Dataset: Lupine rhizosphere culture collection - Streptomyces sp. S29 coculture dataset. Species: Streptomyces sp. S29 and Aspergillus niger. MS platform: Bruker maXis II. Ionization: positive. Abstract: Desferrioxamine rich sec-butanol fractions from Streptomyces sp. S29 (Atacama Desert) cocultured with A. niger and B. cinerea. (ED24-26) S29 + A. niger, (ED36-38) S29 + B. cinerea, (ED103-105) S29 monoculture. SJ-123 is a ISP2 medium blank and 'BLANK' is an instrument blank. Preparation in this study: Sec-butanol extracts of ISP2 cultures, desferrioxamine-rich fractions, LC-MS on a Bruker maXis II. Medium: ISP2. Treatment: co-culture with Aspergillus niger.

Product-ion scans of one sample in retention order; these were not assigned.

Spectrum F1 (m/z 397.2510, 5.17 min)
279.1900/4.6 295.2321/1.5 297.1995/25.0 298.2035/3.8 298.2695/0.9 299.2039/0.6 379.2406/12.9 380.2441/1.4
391.2478/0.6 394.3412/4.8 395.2009/0.9 395.2464/1.7 395.3441/2.9 397.2511/100.0

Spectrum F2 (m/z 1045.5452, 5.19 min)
314.1678/6.5 443.2441/8.0 784.4771/4.0 1009.5256/5.2 1010.5107/6.7 1011.4910/21.4 1012.4967/12.2 1027.5299/14.0
1028.5248/44.5 1029.5211/24.5 1030.5292/10.8 1041.5219/4.5 1043.5867/4.9 1045.5442/100.0

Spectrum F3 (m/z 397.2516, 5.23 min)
274.0241/0.8 279.1888/4.4 283.1295/1.7 295.2284/1.1 297.1996/21.3 298.2043/2.4 318.1977/0.8 379.2401/11.1
380.2450/2.0 394.3421/5.3 395.1993/2.0 395.2298/1.7 395.3438/3.4 397.2511/100.0

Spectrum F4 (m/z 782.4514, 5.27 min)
361.2395/0.8 397.2505/1.5 401.2328/0.7 443.2440/1.0 477.2730/1.0 582.3345/1.0 583.3348/0.8 586.2467/0.7
652.3186/1.8 653.3231/0.8 765.4197/1.0 780.3970/1.4 780.4519/3.9 782.4511/100.0

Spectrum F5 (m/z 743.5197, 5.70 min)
283.1250/1.4 361.2405/100.0 362.2433/12.9 363.2448/1.5 383.2860/62.5 384.2891/9.2 401.2345/28.9 402.2373/4.1
443.2450/3.6 501.3944/2.8 583.4000/50.9 584.4025/15.8 585.4048/2.1 743.5188/2.4

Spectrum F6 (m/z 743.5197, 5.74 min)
283.1251/1.6 361.2405/100.0 362.2431/12.9 363.2460/1.4 383.2859/63.7 384.2890/9.4 401.2345/32.0 402.2370/3.9
443.2445/3.4 501.3954/2.7 583.4000/50.6 584.4024/14.0 585.4048/1.8 743.5192/2.2

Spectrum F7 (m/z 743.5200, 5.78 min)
283.1257/2.1 361.2402/100.0 362.2436/12.1 383.2858/64.6 384.2893/11.6 385.2926/1.8 401.2344/28.7 402.2370/4.1
443.2465/3.6 501.3931/4.1 583.3995/46.6 584.4017/14.3 585.4043/2.7 743.5176/3.5

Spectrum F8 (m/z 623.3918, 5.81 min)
323.2638/0.6 324.2108/2.6 338.1777/1.3 407.1625/1.9 423.2158/0.9 423.2769/1.7 523.3762/5.8 524.3781/1.4
525.3836/0.5 539.9973/0.6 623.3920/100.0

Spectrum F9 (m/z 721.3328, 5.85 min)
261.0331/17.1 262.0372/2.0 299.2538/23.9 300.2569/3.9 317.0583/1.7 335.0695/100.0 336.0732/9.6 337.0742/1.5
369.2584/5.0 370.2614/1.1 379.2180/1.7 387.2698/3.0 523.2599/2.0 541.2695/2.2

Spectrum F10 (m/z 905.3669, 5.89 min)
299.2538/11.7 300.2571/3.0 335.0696/23.2 336.0728/3.0 357.0511/2.6 387.2700/2.1 519.1018/6.6 541.2699/9.6
542.2736/4.4 581.2621/5.2 743.3146/100.0 744.3174/20.5 745.3185/3.9 905.3663/34.2

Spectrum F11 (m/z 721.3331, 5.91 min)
261.0335/16.8 299.2539/100.0 300.2575/17.7 317.0583/5.3 335.0695/95.2 336.0727/9.3 369.2576/3.9 379.2194/6.1
387.2692/4.9 388.2741/2.2 523.2600/4.8 532.3053/2.0 541.2696/9.8 542.2707/2.1

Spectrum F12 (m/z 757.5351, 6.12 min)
283.1245/2.3 361.2403/100.0 362.2428/15.2 363.2443/1.7 397.3012/65.2 398.3044/9.8 401.2344/28.1 402.2375/4.2
443.2442/3.6 515.4089/3.5 597.4150/52.1 598.4182/15.2 599.4221/2.8 757.5323/3.8

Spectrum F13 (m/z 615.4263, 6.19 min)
298.2709/3.6 301.1347/6.7 319.2286/1.1 331.2307/1.9 333.1869/1.0 362.1237/1.4 383.2837/2.2 384.2884/1.1
395.3172/1.2 397.3011/100.0 398.3047/26.0 399.3088/2.3 401.2349/1.4 612.3286/1.1

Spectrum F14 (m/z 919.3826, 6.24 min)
261.0333/2.9 335.0699/73.2 336.0734/8.6 337.0733/2.0 357.0513/5.8 383.2734/2.5 401.2846/5.1 402.2884/1.7
519.1023/15.3 520.1063/2.0 757.3306/100.0 758.3332/21.4 759.3344/3.7 919.3823/57.8

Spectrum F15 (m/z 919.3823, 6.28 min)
261.0334/2.5 335.0699/71.9 336.0729/8.2 337.0731/2.1 357.0507/6.0 383.2743/2.1 401.2845/4.5 402.2887/1.6
519.1020/16.4 520.1047/2.3 757.3302/100.0 758.3330/21.3 759.3342/3.5 919.3818/57.4

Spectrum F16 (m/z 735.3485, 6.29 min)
261.0332/18.6 313.2696/3.5 335.0699/100.0 336.0729/7.9 337.0754/1.7 383.2748/6.1 384.2791/1.6 401.2848/3.4

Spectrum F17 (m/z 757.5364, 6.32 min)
345.2452/9.0 347.2249/100.0 348.2279/12.7 361.2402/9.7 397.3010/5.5 401.2344/33.1 402.2380/3.8 411.3170/66.5
412.3199/11.1 429.2285/3.4 597.4142/4.7 611.4310/52.7 612.4333/17.1 757.5329/3.5

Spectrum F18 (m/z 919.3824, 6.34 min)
313.2690/10.9 314.2736/2.8 335.0698/49.0 336.0730/6.0 357.0514/5.0 401.2846/2.4 519.1019/9.9 555.2858/5.6
556.2889/2.5 595.2776/4.1 757.3303/100.0 758.3332/21.8 759.3337/4.6 919.3817/43.5

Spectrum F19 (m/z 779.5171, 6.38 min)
777.5377/13.8 779.5176/100.0

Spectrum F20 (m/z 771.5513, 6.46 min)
361.2406/100.0 362.2432/12.8 363.2449/1.7 401.2348/25.1 402.2372/3.1 411.3172/52.5 412.3199/9.1 413.3212/1.3
443.2452/3.0 529.4262/3.1 611.4313/54.3 612.4340/15.5 613.4359/2.3 771.5490/3.2

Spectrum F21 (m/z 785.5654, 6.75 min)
283.1248/1.9 361.2402/100.0 362.2431/14.5 401.2343/27.3 402.2364/5.1 425.3325/55.5 426.3351/8.9 427.3378/2.1
443.2454/4.8 543.4399/4.4 625.4461/52.6 626.4490/17.4 627.4514/2.0 785.5636/4.5

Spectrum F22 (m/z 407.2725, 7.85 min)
259.0476/2.1 263.2315/1.6 296.1944/2.6 307.2213/15.8 308.2236/4.9 316.0378/2.4 389.2580/8.9 390.2637/1.7
407.2713/100.0

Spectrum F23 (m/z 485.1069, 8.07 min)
281.0470/1.3 282.0463/1.8 283.0449/1.9 283.1716/2.9 284.1761/0.8 299.0554/0.7 300.0592/0.7 301.0543/1.5
356.0625/1.0 357.0652/1.0 426.4030/0.8 482.3099/2.1 482.8100/1.1 485.1071/100.0

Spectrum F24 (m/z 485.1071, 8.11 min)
267.9945/0.9 281.0475/2.4 282.0473/1.1 283.0448/2.3 283.1709/2.6 299.0579/0.7 300.0589/1.2 301.0590/0.8
326.2788/1.0 356.0692/0.9 357.0624/1.1 482.3072/0.7 483.3163/0.9 485.1070/100.0

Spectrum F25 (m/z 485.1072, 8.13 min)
281.0470/1.5 282.0463/1.1 283.0443/2.3 283.1716/5.2 299.0629/1.0 302.0506/1.1 308.1703/0.8 361.0270/0.8
368.3230/0.9 399.1738/1.2 426.4028/1.1 481.3416/1.8 482.3045/0.9 485.1071/100.0

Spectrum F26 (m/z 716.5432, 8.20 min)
257.2448/23.5 265.1600/17.2 301.2697/100.0 302.2726/15.6 303.2766/13.7 345.2935/14.7 353.2128/17.2 455.2797/11.6
539.4102/11.6 577.5157/10.7 583.4315/10.7 623.4631/22.9 699.5157/24.6 716.5453/87.2

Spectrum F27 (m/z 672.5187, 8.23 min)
257.2446/64.9 258.2477/22.4 265.1614/18.9 301.2693/100.0 302.2728/29.7 323.2030/13.1 461.2353/11.6 539.4057/13.1
573.4783/37.2 574.4816/12.3 579.4410/11.4 655.4897/37.8 656.4949/11.8 672.5164/58.4

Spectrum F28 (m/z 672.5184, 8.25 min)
257.2445/58.7 258.2463/15.0 265.1616/18.0 301.2700/100.0 302.2724/17.5 309.1878/15.7 353.2153/13.9 411.2537/15.7
461.2336/14.2 573.4816/20.9 574.4898/14.2 579.4417/15.7 655.4899/41.7 672.5172/59.5

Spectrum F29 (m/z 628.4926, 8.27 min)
257.2435/53.6 258.2487/15.3 265.1603/19.4 268.9643/9.8 301.2706/100.0 302.2732/16.0 309.1909/11.7 367.2255/15.3
407.3307/10.3 473.4010/10.5 535.4087/18.4 536.4169/12.7 577.3835/10.5 628.4929/33.7

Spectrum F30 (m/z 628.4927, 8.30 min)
257.2438/28.9 258.2447/19.1 289.9664/9.2 301.2702/100.0 302.2751/16.5 309.1881/8.8 367.2274/11.3 372.8057/9.4
373.2236/10.5 407.3315/12.2 461.2435/11.6 611.4626/10.1 625.3499/13.5 628.4879/27.0

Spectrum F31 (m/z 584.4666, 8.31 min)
257.2444/50.3 258.2478/17.1 265.1615/32.3 285.1807/9.4 294.9337/11.9 301.2701/100.0 302.2741/33.8 323.2051/11.7
331.9222/9.8 345.2968/11.3 363.3057/13.8 481.0847/10.4 567.4399/21.7 568.4329/11.7

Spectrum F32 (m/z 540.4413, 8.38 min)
257.2437/17.9 279.1734/16.7 288.1492/12.6 295.2164/12.6 299.1899/18.7 301.2692/100.0 302.2711/18.4 327.1939/17.7
365.2575/9.6 403.1991/9.9 409.2218/13.1 465.3709/11.4 536.4395/11.6 537.2894/9.3

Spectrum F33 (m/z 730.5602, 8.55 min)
257.2441/48.2 265.1623/16.3 301.2702/100.0 302.2750/16.0 309.1867/15.2 345.2962/9.6 353.2128/8.7 411.2548/13.5
579.4388/26.2 580.4404/8.3 611.4596/8.6 713.5314/17.6 714.5351/8.7 730.5586/81.8

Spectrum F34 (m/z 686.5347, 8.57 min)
257.2434/40.3 258.2489/8.1 265.1593/14.5 301.2701/100.0 302.2733/20.0 309.1867/14.4 367.2292/14.2 389.3215/6.7
407.3298/11.0 535.4125/20.6 669.5045/16.1 670.5083/13.7 683.4260/8.8 686.5333/27.5

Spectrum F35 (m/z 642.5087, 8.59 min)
257.2437/60.4 258.2498/17.7 265.1621/10.7 301.2703/100.0 302.2724/25.0 323.2026/17.4 339.1515/10.2 451.3580/11.3
491.3880/18.8 492.3938/10.2 625.4841/11.2 626.4844/11.5 639.3976/19.2 642.5060/19.9

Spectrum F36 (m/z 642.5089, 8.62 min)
257.2440/60.4 258.2476/21.1 265.1609/26.4 301.2698/100.0 302.2740/19.6 323.2028/17.4 345.2958/7.8 451.3573/14.5
491.3871/21.3 492.3900/7.7 625.4805/9.9 639.3968/11.0 640.4044/8.4 642.5082/27.1

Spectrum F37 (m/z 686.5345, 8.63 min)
257.2447/27.5 258.2482/11.9 301.2694/100.0 302.2732/9.9 309.1864/15.6 326.2666/7.1 329.1801/15.0 345.2964/11.9
366.9891/8.3 367.2289/9.2 495.3870/7.1 535.4152/12.8 683.4257/18.9 686.5366/26.7

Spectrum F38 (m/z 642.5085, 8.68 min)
257.2437/74.3 283.2586/18.4 301.2691/98.0 302.2727/31.0 325.2686/100.0 326.2725/26.3 357.1436/14.4 451.3581/16.1
491.3882/15.5 503.2824/14.6 625.4808/15.9 639.3978/32.5 640.4046/13.5 642.5067/29.6

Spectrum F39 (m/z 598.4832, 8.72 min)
256.9612/7.0 257.2447/16.5 279.1774/8.6 301.2698/100.0 301.7850/5.8 302.2744/16.0 329.1794/7.2 389.3211/5.8
407.3330/7.3 447.3595/16.1 594.5905/5.8 595.3710/14.8 596.3760/5.8 598.4790/6.4

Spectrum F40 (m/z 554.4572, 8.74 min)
257.2451/100.0 258.2487/27.3 275.0853/49.2 301.2700/82.7 302.2739/15.0 329.1781/11.6 403.3375/18.7 404.3401/12.7
413.1803/14.4 537.4292/15.7 550.6189/21.0 551.3506/59.0 551.6227/17.8 552.3510/15.9

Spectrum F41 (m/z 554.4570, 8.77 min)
257.2442/100.0 258.2488/17.7 275.0854/75.6 294.3110/17.1 301.2707/50.3 403.3361/34.2 413.1790/24.1 415.2409/28.7
537.4306/14.6 550.6207/38.4 551.3475/89.0 551.6263/15.6 552.3517/23.5 554.4628/16.2

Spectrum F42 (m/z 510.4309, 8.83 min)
249.9085/11.7 257.2427/19.9 301.2692/100.0 302.2747/15.1 313.2718/10.7 326.2751/11.7 357.1428/17.7 359.3105/36.9
438.3716/11.0 492.4332/12.6 507.2563/13.2 507.3248/89.9 508.2644/11.0 508.3278/24.9

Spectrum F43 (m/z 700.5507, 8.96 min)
257.2442/70.4 258.2477/29.8 265.1610/33.5 301.2707/100.0 302.2729/25.9 323.2030/21.3 345.2980/17.6 346.2985/18.2
491.3881/38.5 492.3930/15.1 559.1246/29.2 560.1243/25.9 683.5236/13.5 700.5480/53.2

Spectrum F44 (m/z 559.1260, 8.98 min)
266.9962/1.9 267.9964/1.4 268.9932/0.9 281.0488/1.9 282.0481/1.5 283.0452/1.3 355.0662/6.8 356.0665/9.2
357.0641/6.8 358.0639/1.5 371.0968/1.0 372.0975/1.7 373.0961/1.4 559.1264/100.0

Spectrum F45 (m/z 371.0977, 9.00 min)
250.9650/4.3 266.9958/40.1 267.9960/6.1 268.9751/4.6 281.0476/7.9 285.0063/28.4 287.0027/4.4 299.0582/5.0
302.1635/10.0 324.3232/5.5 355.0643/5.6 368.4215/100.0 369.2933/40.0 369.4239/39.7

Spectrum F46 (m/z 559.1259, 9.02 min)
266.9974/1.1 275.0856/0.8 281.0482/1.4 282.0479/1.0 283.0444/0.9 299.0587/0.7 355.0665/5.3 356.0663/6.9
357.0625/5.0 358.0657/0.8 371.0970/0.8 372.0976/1.0 373.0948/1.1 559.1259/100.0

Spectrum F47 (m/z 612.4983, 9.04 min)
257.2446/100.0 258.2467/34.8 301.2698/61.9 302.1674/11.3 302.2729/13.7 343.1935/33.3 345.2947/20.7 403.3389/28.6
404.3396/17.3 421.3475/11.0 559.1242/10.4 595.4675/21.7 609.3536/20.4 612.4951/13.0

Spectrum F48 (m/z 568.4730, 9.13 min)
257.2440/9.3 262.2129/5.5 301.2701/100.0 302.1667/11.3 302.2730/19.3 327.3289/5.7 343.1930/40.7 344.1969/17.5
345.1996/5.5 359.3117/23.4 360.3148/6.2 371.2230/6.1 426.3490/11.9 552.4504/7.5

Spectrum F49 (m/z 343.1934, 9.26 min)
296.2897/7.9 302.1663/5.9 340.2939/10.0 340.3555/5.6 340.3893/19.3 341.1825/6.1 341.2083/7.1 341.2617/100.0

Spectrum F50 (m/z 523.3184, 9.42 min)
363.2416/2.4 365.2625/17.9 366.2655/5.3 371.1585/2.4 381.2943/8.8 382.2991/5.9 403.2772/8.4 404.2797/2.8
463.2973/61.6 464.3007/23.8 465.3039/3.9 521.3399/4.4 521.3730/3.5 523.3182/100.0

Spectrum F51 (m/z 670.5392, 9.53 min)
256.9561/12.5 265.9587/11.5 285.2752/100.0 311.2896/19.4 323.2019/13.8 329.3008/43.6 330.3047/14.8 373.3260/12.7
447.2916/12.9 467.0175/12.7 520.4189/12.5 573.4844/21.3 668.4172/15.2 670.5375/13.4

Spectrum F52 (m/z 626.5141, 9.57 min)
270.9755/10.6 279.1751/10.9 285.2747/71.7 286.2788/13.9 286.9648/9.4 301.2700/16.7 329.3012/100.0 330.3041/31.0
357.2079/51.3 358.2106/13.9 609.4892/13.2 622.0211/37.5 623.3701/9.2 626.5094/10.8

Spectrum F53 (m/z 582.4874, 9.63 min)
257.2419/13.1 283.2589/20.4 285.2752/100.0 286.2796/34.2 311.2908/11.2 329.3012/24.4 330.3037/11.9 357.2088/90.9
358.2089/30.2 365.0980/15.5 431.3678/28.8 578.3840/13.1 579.3400/11.5 579.4913/24.6

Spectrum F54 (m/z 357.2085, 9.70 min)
269.1033/6.5 301.2463/5.4 316.1796/8.8 354.3075/6.6 355.1466/8.5 355.2780/100.0

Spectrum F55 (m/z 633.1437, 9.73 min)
267.9956/0.7 281.0481/0.8 355.0654/4.5 356.0660/3.9 357.0634/3.3 357.2084/2.5 358.0659/0.6 371.0965/0.9
372.0980/1.7 373.0941/0.8 430.0851/0.5 631.4682/1.2 633.1442/100.0

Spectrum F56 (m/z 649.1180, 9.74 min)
260.9414/7.2 294.9371/7.0 309.9848/7.6 316.1822/31.0 318.1353/7.6 357.2097/45.0 358.2133/7.4 379.9099/6.5
493.1762/8.1 645.4836/100.0 646.4865/65.4 647.4456/7.9 647.4916/10.4 649.1165/84.1

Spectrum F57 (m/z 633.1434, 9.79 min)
267.9958/2.0 281.0480/1.4 355.0664/6.2 356.0660/7.7 357.0632/4.6 357.2077/9.8 358.2117/1.5 362.9204/1.5
371.0974/1.9 372.0954/1.7 373.0946/3.3 431.0771/1.8 631.4688/6.2 633.1435/100.0

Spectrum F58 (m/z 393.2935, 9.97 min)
281.1682/5.5 282.1710/1.4 315.1259/1.6 390.2496/1.9 393.2929/100.0

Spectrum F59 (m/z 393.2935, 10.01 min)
281.1693/7.0 282.1729/3.6 293.2540/4.0 304.2171/2.1 322.2466/2.7 327.7413/2.3 390.2495/2.7 390.3141/2.2
391.3118/2.2 393.2927/100.0

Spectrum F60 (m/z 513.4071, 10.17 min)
385.1727/0.6 470.2418/3.0 471.2458/0.6 472.2444/1.1 488.2536/1.7 496.4351/0.6 509.4471/10.1 510.3396/0.6
510.4518/4.4 511.2730/0.8 511.3065/0.6 511.3913/1.2 511.4569/0.9 513.4064/100.0

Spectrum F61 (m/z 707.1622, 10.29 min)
281.0473/3.7 282.0478/2.9 341.0141/3.3 355.0655/14.7 356.0662/10.4 357.0641/6.4 359.0255/3.5 371.0966/3.4
372.0971/4.0 373.0950/2.9 429.0842/3.5 430.0833/4.8 431.0828/3.7 707.1619/100.0

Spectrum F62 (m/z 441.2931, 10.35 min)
302.1662/1.3 315.1530/7.7 316.1616/1.7 325.2265/1.4 348.2594/1.3 385.1717/5.3 437.2965/1.5 437.3917/2.3
438.4026/4.1 438.4986/1.9 439.2928/2.9 439.3335/7.1 439.3694/1.9 441.2930/100.0

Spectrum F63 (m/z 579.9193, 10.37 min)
320.8576/10.1 357.2516/14.5 371.2228/13.5 372.2241/9.0 429.2749/9.4 437.2206/49.1 438.2276/18.9 441.2932/12.8
575.4089/14.1 576.4091/37.0 577.3108/13.5 577.3779/100.0 577.4167/10.9 578.3850/30.3

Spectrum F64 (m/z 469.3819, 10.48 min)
261.8823/0.7 265.9582/0.8 330.1974/4.0 331.2014/1.0 334.9876/0.6 433.2687/0.6 465.3094/0.6 465.3635/1.5
466.3651/1.0 466.5301/1.0 467.2892/1.0 467.3314/0.6 467.3654/10.7 469.3810/100.0

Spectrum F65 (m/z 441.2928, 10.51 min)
246.9806/1.9 264.2518/1.3 315.1538/8.3 316.1543/1.6 322.1903/1.4 330.1984/2.2 371.1655/1.4 382.1912/1.5
400.3510/2.0 438.4016/2.2 439.2940/3.0 439.3355/4.7 439.3695/1.4 441.2928/100.0

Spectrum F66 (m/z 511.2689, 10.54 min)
406.3041/6.8 470.2428/100.0 471.2460/40.3 472.2415/36.0 473.2441/10.9 488.2526/39.9 489.2553/11.3 490.2519/13.0
498.2479/13.2 500.2447/7.1 507.3231/15.6 508.3283/5.1 509.4474/10.7 511.2691/10.4

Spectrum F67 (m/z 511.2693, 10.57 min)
406.3052/7.7 470.2426/100.0 471.2458/39.4 472.2415/37.8 473.2440/10.2 488.2532/41.2 489.2570/10.2 490.2508/12.3
498.2491/14.4 507.3238/14.5 508.3264/6.9 509.3747/10.6 509.4488/12.5 511.2668/11.0

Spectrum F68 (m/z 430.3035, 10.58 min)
309.2774/1.5 311.2885/1.4 359.2173/5.5 360.2204/1.9 362.3436/0.9 426.3547/1.7 427.2029/1.2 427.2982/2.6
427.3348/4.9 428.2422/1.1 428.2969/1.4 428.3334/2.2 428.3683/1.0 430.3039/100.0

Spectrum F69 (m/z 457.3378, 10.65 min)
330.1986/3.3 331.1992/3.1 345.2125/42.5 346.2155/10.5 377.2802/11.4 378.2804/3.9 453.3161/6.3 453.3500/8.4
454.3187/3.3 454.3407/7.1 455.3097/10.3 455.3236/9.2 455.3641/6.3 457.3438/100.0

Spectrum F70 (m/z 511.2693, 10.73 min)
406.3050/6.8 470.2430/100.0 471.2460/32.6 472.2408/37.9 473.2434/9.3 488.2530/37.4 489.2567/10.2 490.2520/12.7
498.2480/13.2 499.2488/4.2 500.2460/5.1 507.3230/11.6 508.3251/4.9 511.2689/9.3

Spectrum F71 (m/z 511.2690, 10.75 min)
406.3061/6.0 470.2425/100.0 471.2456/28.7 472.2410/35.2 473.2430/9.2 488.2529/36.4 489.2568/9.2 490.2519/11.4
491.2534/5.0 498.2495/10.9 499.2499/5.0 507.3239/10.2 508.3274/4.7 511.2686/9.2

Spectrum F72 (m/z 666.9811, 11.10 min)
243.9383/30.3 256.9579/100.0 283.2586/21.8 330.2028/24.9 362.9201/29.4 379.9112/30.3 429.2756/21.2 430.9059/26.0
487.2851/32.7 534.6814/19.1 663.4208/21.2 663.4576/63.3 664.4598/18.2 665.4290/35.8

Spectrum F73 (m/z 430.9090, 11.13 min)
288.1296/1.8 294.9359/4.9 309.2745/6.1 311.2909/9.2 359.2175/2.2 427.1952/1.8 427.2990/2.2 427.3322/2.1
428.2386/2.9 429.3132/100.0

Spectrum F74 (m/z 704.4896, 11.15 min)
273.1835/5.3 294.9354/24.2 351.2199/5.5 362.9220/100.0 363.9255/11.5 389.2480/5.2 409.2614/8.5 409.7630/6.1
430.9088/62.1 431.9105/7.6 438.2818/10.6 467.3057/7.2 496.3225/6.0 498.8943/7.8

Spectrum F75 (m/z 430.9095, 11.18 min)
251.9427/3.1 270.0334/3.0 309.2770/4.7 311.2917/16.0 372.2413/3.0 427.3340/3.0 429.2761/3.7 429.3136/100.0
429.3741/3.7

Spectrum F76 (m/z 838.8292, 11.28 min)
256.9574/4.5 270.9709/3.6 294.9355/11.8 360.8359/3.2 362.9224/72.2 364.9281/3.0 420.8827/3.6 430.9091/100.0
431.9109/6.8 498.8944/26.0 566.8806/15.9 634.8715/4.6 692.8246/3.0 819.5499/4.3
